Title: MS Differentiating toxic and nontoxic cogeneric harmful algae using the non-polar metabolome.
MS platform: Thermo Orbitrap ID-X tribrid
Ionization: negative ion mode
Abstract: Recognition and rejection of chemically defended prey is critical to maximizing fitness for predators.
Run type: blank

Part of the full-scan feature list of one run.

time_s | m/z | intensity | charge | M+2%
272 | 724.320 | 1.3e5 | 1 | -
274 | 1099.273 | 2.0e6 | 1 | 76
274 | 1167.261 | 3.6e5 | 1 | 77
274 | 1213.250 | 2.7e5 | 1 | 101
274 | 239.060 | 1.8e5 | - | -
274 | 1089.244 | 2.0e5 | 1 | -
280 | 753.347 | 3.8e5 | 1 | 27
280 | 639.369 | 3.1e5 | 1 | 26
280 | 637.371 | 2.7e5 | 1 | -
281 | 751.349 | 2.7e5 | 1 | -
286 | 159.975 | 1.9e5 | - | -
286 | 487.441 | 2.2e6 | 1 | 30
286 | 611.446 | 2.1e6 | 1 | 5
286 | 565.456 | 1.2e6 | 1 | 6
286 | 939.911 | 1.1e6 | 1 | 24
286 | 514.460 | 4.7e5 | 1 | -
287 | 497.470 | 8.0e6 | 1 | 5
287 | 949.940 | 1.8e6 | 1 | 20
287 | 609.451 | 1.3e5 | 1 | -
290 | 212.911 | 2.7e5 | - | -
290 | 513.457 | 2.1e5 | - | -
290 | 523.486 | 9.6e5 | 1 | 5
291 | 637.461 | 2.8e5 | 1 | -
298 | 797.297 | 1.2e5 | - | -
300 | 637.461 | 4.9e5 | 1 | 8
300 | 523.486 | 4.2e5 | 1 | 8
300 | 591.471 | 1.5e5 | 1 | -
300 | 513.457 | 1.3e5 | - | -
307 | 649.454 | 2.5e5 | 1 | -
307 | 1163.263 | 2.0e5 | 1 | -
308 | 1173.292 | 2.2e6 | 1 | 85
308 | 1241.279 | 3.0e5 | 1 | 102
308 | 1287.269 | 3.0e5 | 1 | -
308 | 239.060 | 2.4e5 | - | -
308 | 1199.289 | 1.2e5 | 1 | 94
315 | 695.503 | 9.2e5 | 1 | 8
315 | 581.526 | 8.2e5 | 1 | 6
315 | 649.513 | 3.0e5 | 1 | -
315 | 571.497 | 1.7e5 | 1 | 39
331 | 781.378 | 1.2e5 | 1 | 26
339 | 639.477 | 1.6e6 | 1 | 7
340 | 515.472 | 7.8e5 | 1 | 34
340 | 593.487 | 6.0e5 | 1 | 5
340 | 995.974 | 3.1e5 | 1 | 27
340 | 542.491 | 2.5e5 | 1 | -
341 | 819.699 | 2.8e5 | - | -
342 | 1006.002 | 3.1e5 | 1 | 25
343 | 525.501 | 3.1e6 | 1 | 8
343 | 1315.298 | 4.1e5 | 1 | 101
343 | 551.517 | 3.9e5 | 1 | -
343 | 1273.308 | 1.4e5 | 1 | -
343 | 820.702 | 1.3e5 | 1 | -
343 | 1247.310 | 2.7e6 | 1 | 106
343 | 1239.280 | 3.6e5 | 1 | 49
343 | 1237.282 | 2.6e5 | 1 | -
343 | 1361.288 | 2.3e5 | 1 | -
343 | 239.060 | 2.1e5 | - | -
343 | 313.079 | 1.9e5 | 1 | -
344 | 665.493 | 1.3e5 | - | -
353 | 665.493 | 2.1e5 | 1 | 12
353 | 551.517 | 1.8e5 | 1 | -
355 | 761.657 | 3.3e5 | 1 | 15
371 | 609.557 | 2.2e6 | 1 | 8
371 | 723.535 | 1.9e6 | 1 | 8
371 | 677.545 | 6.8e5 | 1 | 10
371 | 599.528 | 5.4e5 | 1 | 27
372 | 626.547 | 2.0e5 | 1 | -
375 | 1311.301 | 2.5e5 | 1 | -
375 | 313.079 | 1.7e5 | 1 | -
375 | 1347.326 | 1.5e5 | 1 | 102
375 | 239.060 | 1.5e5 | - | -
375 | 1321.329 | 2.8e6 | 1 | -
375 | 1436.308 | 3.9e5 | 1 | 72
375 | 1389.316 | 3.6e5 | 1 | -
375 | 1435.307 | 2.6e5 | - | -
375 | 165.041 | 1.4e5 | - | -
387 | 847.730 | 3.7e5 | 1 | 21
387 | 725.499 | 3.1e5 | 1 | -
387 | 299.099 | 1.6e5 | - | -
388 | 657.512 | 1.5e6 | 1 | 7
388 | 1382.333 | 1.1e6 | 1 | 66
388 | 1381.332 | 7.8e5 | - | -
388 | 248.961 | 6.5e5 | - | -
388 | 656.515 | 3.3e5 | - | -
388 | 1210.005 | 2.2e5 | 1 | 35
388 | 405.017 | 1.5e5 | - | -
388 | 719.532 | 1.4e5 | - | -
388 | 397.889 | 1.3e5 | - | -
389 | 553.531 | 4.2e6 | 1 | 6
389 | 543.504 | 6.8e5 | 1 | 29
389 | 1062.065 | 1.9e5 | 1 | -
390 | 667.508 | 7.9e5 | 1 | 10
390 | 621.518 | 4.2e5 | 1 | -
391 | 570.521 | 1.9e5 | 1 | -
391 | 579.547 | 5.2e5 | 1 | 7
391 | 693.524 | 1.3e5 | 1 | -
392 | 623.573 | 1.3e5 | 1 | -
393 | 1395.348 | 3.9e6 | 1 | -
393 | 1463.336 | 4.4e5 | 1 | -
393 | 239.060 | 2.6e5 | - | -
393 | 223.029 | 2.0e5 | - | -
393 | 165.041 | 1.8e5 | - | -
393 | 313.079 | 1.8e5 | - | -
394 | 1385.320 | 3.1e5 | 1 | -
394 | 1509.327 | 2.4e5 | 1 | -
394 | 1422.346 | 2.2e5 | 1 | 88
394 | 1421.346 | 1.5e5 | - | -
396 | 789.688 | 1.5e5 | 1 | -
399 | 1455.352 | 1.9e5 | 1 | -
402 | 1469.368 | 4.4e6 | 1 | -
402 | 1460.341 | 4.4e5 | 1 | 95
402 | 1584.346 | 3.8e5 | 1 | 70
402 | 223.029 | 2.1e5 | - | -
402 | 1583.345 | 2.1e5 | - | -
402 | 165.041 | 1.4e5 | - | -
402 | 1537.355 | 4.8e5 | 1 | -
402 | 239.060 | 3.2e5 | - | -
402 | 1459.340 | 2.9e5 | - | -
402 | 313.079 | 2.1e5 | - | -
402 | 1495.364 | 1.6e5 | 1 | -
404 | 956.720 | 1.8e5 | 1 | -
404 | 637.589 | 3.2e6 | 1 | 9
404 | 751.566 | 5.5e5 | 1 | 11
404 | 627.560 | 5.3e5 | 1 | 31
404 | 705.576 | 4.1e5 | 1 | -
404 | 654.579 | 1.6e5 | 1 | -
406 | 1529.370 | 2.6e5 | 1 | -
407 | 1543.386 | 3.6e6 | 1 | -
407 | 1611.374 | 3.3e5 | 1 | -
407 | 1658.365 | 2.6e5 | 1 | 108
407 | 1533.363 | 2.0e5 | 1 | -
407 | 1657.364 | 1.4e5 | - | -
410 | 469.030 | 1.2e5 | - | -
411 | 685.543 | 1.4e6 | 1 | 8
411 | 248.961 | 1.2e6 | 1 | -
411 | 1603.389 | 6.3e5 | 1 | -
411 | 684.547 | 3.2e5 | - | -
411 | 1266.068 | 2.5e5 | - | -
411 | 571.533 | 2.2e5 | 1 | -
411 | 299.099 | 1.6e5 | - | -
411 | 293.176 | 1.4e5 | - | -
411 | 387.026 | 1.3e5 | - | -
411 | 581.562 | 1.5e6 | 1 | 7
411 | 313.079 | 4.7e5 | - | -
411 | 239.060 | 4.0e5 | - | -
411 | 223.029 | 3.7e5 | - | -
411 | 391.001 | 1.4e5 | - | -
412 | 1617.405 | 5.5e6 | 1 | -
412 | 1685.393 | 3.8e5 | 1 | -
412 | 165.041 | 3.1e5 | - | -
412 | 373.010 | 2.0e5 | - | -
412 | 323.013 | 1.5e5 | - | -
412 | 192.989 | 1.5e5 | - | -
412 | 291.008 | 1.5e5 | - | -
412 | 358.994 | 1.4e5 | - | -
412 | 1609.379 | 3.4e5 | 1 | -
412 | 1645.400 | 1.6e5 | 1 | 68
412 | 1635.394 | 1.3e5 | 1 | 77
413 | 607.578 | 2.0e5 | 1 | -
413 | 437.023 | 1.4e5 | - | -
415 | 728.641 | 1.5e5 | 1 | -
415 | 1677.409 | 1.4e5 | 1 | -
417 | 1691.425 | 1.7e6 | 1 | -
417 | 1759.413 | 1.7e5 | 1 | -
417 | 1682.401 | 1.6e5 | 1 | -
421 | 1765.444 | 1.1e6 | 1 | -
421 | 1756.418 | 1.6e5 | 1 | 107
421 | 1833.429 | 1.5e5 | 1 | -
425 | 1839.461 | 8.3e5 | 1 | -
425 | 1908.449 | 1.8e5 | 1 | 104
427 | 713.574 | 4.6e5 | 1 | -
427 | 355.019 | 1.6e5 | - | -
427 | 487.020 | 1.2e5 | - | -
428 | 248.961 | 8.6e5 | - | -
428 | 609.594 | 3.7e5 | 1 | -
428 | 341.004 | 1.8e5 | - | -
428 | 455.014 | 1.5e5 | - | -
429 | 1913.481 | 7.5e5 | 1 | -
429 | 1982.467 | 1.5e5 | 1 | -
429 | 1905.455 | 1.3e5 | 1 | 104
434 | 1987.500 | 4.8e5 | 1 | -
484 | 714.844 | 1.6e5 | - | -
485 | 792.860 | 1.5e5 | - | -
488 | 520.911 | 6.1e5 | - | -
488 | 423.007 | 1.4e5 | - | -
489 | 248.961 | 1.3e6 | 1 | -
489 | 384.935 | 7.3e5 | 1 | -
489 | 316.948 | 7.0e5 | - | -
489 | 299.099 | 4.3e5 | 1 | -
489 | 374.906 | 2.3e5 | - | -
490 | 180.973 | 4.3e5 | - | -
490 | 345.104 | 2.3e5 | - | -
490 | 238.932 | 1.4e5 | - | -
491 | 306.919 | 2.0e5 | - | -
491 | 452.923 | 9.0e5 | - | -
491 | 442.894 | 2.6e5 | - | -
492 | 510.882 | 2.4e5 | - | -
492 | 588.897 | 4.7e5 | - | -
494 | 578.868 | 2.3e5 | - | -
494 | 724.872 | 2.3e5 | 1 | -
